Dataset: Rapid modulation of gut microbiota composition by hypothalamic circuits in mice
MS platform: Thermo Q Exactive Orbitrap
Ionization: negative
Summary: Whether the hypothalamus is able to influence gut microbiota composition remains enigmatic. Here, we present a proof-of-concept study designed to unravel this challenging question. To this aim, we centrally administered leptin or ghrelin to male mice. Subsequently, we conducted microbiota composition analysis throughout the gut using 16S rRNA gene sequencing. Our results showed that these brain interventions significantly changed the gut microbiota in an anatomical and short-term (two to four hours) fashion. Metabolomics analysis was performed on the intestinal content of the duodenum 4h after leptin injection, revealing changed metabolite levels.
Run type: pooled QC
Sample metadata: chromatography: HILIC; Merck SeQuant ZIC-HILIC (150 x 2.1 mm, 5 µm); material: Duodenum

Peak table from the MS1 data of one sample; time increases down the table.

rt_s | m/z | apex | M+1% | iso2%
18 | 149.9887 | 3.6e4 | - | -
18 | 142.0158 | 2.1e4 | - | -
18 | 124.0417 | 1.5e4 | - | -
21 | 215.0329 | 1.6e4 | - | -
24 | 66.0097 | 3.6e5 | - | -
24 | 91.0219 | 2.4e4 | - | -
24 | 179.0217 | 2.1e4 | - | -
28 | 182.9829 | 4.1e5 | - | -
28 | 172.9424 | 2.5e4 | - | -
28 | 134.8986 | 2.3e4 | - | -
31 | 181.9005 | 2.8e4 | - | -
31 | 103.0410 | 2.3e4 | - | -
31 | 109.9352 | 1.6e4 | - | -
34 | 61.9903 | 4.0e4 | - | -
34 | 189.0781 | 3.2e4 | - | -
34 | 94.0122 | 2.4e4 | - | -
34 | 185.0573 | 2.3e4 | - | -
34 | 141.0319 | 2.2e4 | - | -
34 | 180.9245 | 2.2e4 | - | -
34 | 236.0056 | 2.0e4 | - | -
34 | 182.9604 | 1.9e4 | - | -
34 | 151.0525 | 1.8e4 | - | -
37 | 66.0097 | 3.7e5 | - | -
37 | 137.0004 | 5.8e4 | - | -
37 | 112.9911 | 5.1e4 | - | -
37 | 133.9966 | 3.1e4 | - | -
37 | 150.0321 | 2.9e4 | - | -
37 | 155.9951 | 2.2e4 | - | -
40 | 229.0065 | 1.7e5 | - | -
40 | 183.0053 | 1.2e5 | - | -
40 | 112.9554 | 1.7e4 | - | -
44 | 182.9982 | 2.7e5 | - | -
44 | 183.0007 | 1.2e5 | - | -
44 | 73.0294 | 2.9e4 | - | -
47 | 129.0319 | 2.8e4 | - | -
47 | 127.9406 | 2.6e4 | - | -
50 | 309.1740 | 6.5e5 | - | -
50 | 337.2053 | 1.3e5 | - | -
50 | 91.0272 | 1.2e5 | - | -
54 | 279.2330 | 7.5e5 | - | -
